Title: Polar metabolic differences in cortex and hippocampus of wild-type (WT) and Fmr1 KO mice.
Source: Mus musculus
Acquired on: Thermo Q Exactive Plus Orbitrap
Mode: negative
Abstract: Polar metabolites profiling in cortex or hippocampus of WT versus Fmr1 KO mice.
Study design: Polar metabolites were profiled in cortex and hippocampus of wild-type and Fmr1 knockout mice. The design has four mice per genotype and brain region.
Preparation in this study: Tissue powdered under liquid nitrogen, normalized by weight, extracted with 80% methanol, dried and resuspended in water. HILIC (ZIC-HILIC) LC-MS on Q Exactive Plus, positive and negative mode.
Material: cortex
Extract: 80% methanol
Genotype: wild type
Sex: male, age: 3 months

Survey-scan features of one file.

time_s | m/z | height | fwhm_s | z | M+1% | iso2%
263 | 96.008 | 5.2e4 | 10 | - | - | -
263 | 242.104 | 5.1e4 | 3 | - | - | -
263 | 204.088 | 4.7e4 | 4 | - | - | -
263 | 160.061 | 4.6e4 | 6 | - | - | -
263 | 237.089 | 4.4e4 | 3 | - | - | -
263 | 239.105 | 4.0e4 | 3 | - | - | -
263 | 709.687 | 3.9e4 | 13 | - | - | -
263 | 243.099 | 3.7e4 | 4 | - | - | -
263 | 218.094 | 3.7e4 | 7 | - | - | -
263 | 219.088 | 3.6e4 | 9 | - | - | -
263 | 252.100 | 3.5e4 | 5 | - | - | -
263 | 100.039 | 3.4e4 | 32 | - | - | -
263 | 227.104 | 3.3e4 | 4 | - | - | -
263 | 110.024 | 3.1e4 | 12 | - | - | -
263 | 230.104 | 3.1e4 | 3 | - | - | -
265 | 728.153 | 3.3e4 | 12 | - | - | -
266 | 322.077 | 1.1e5 | 36 | - | - | -
266 | 137.060 | 6.0e4 | 45 | - | - | -
266 | 208.028 | 3.8e4 | 19 | - | - | -
266 | 437.214 | 9.4e4 | 28 | - | - | -
266 | 377.103 | 6.2e4 | 13 | 1 | 27 | -
266 | 400.055 | 4.7e4 | 27 | - | - | -
267 | 185.012 | 2.4e5 | 22 | - | - | -
267 | 338.973 | 6.4e4 | 13 | 1 | 15 | 8
267 | 408.054 | 5.6e4 | 10 | 1 | 21 | -
267 | 168.049 | 4.9e4 | 199 | - | - | -
267 | 166.065 | 3.7e4 | 86 | - | - | -
267 | 79.956 | 3.0e4 | 7 | - | - | -
267 | 399.085 | 3.0e4 | 15 | - | - | -
269 | 173.045 | 1.3e5 | 30 | - | - | -
269 | 199.097 | 6.9e4 | 43 | - | - | -
269 | 215.067 | 5.2e4 | 29 | - | - | -
269 | 321.081 | 4.3e4 | 29 | - | - | -
269 | 198.954 | 4.1e4 | 35 | - | - | -
269 | 219.044 | 3.5e4 | 16 | - | - | -
270 | 143.107 | 2.9e5 | 9 | - | - | -
270 | 249.055 | 1.6e5 | 30 | - | - | -
272 | 129.091 | 1.9e5 | 105 | - | - | -
272 | 71.012 | 1.6e5 | 13 | - | - | -
272 | 206.046 | 3.3e4 | 14 | - | - | -
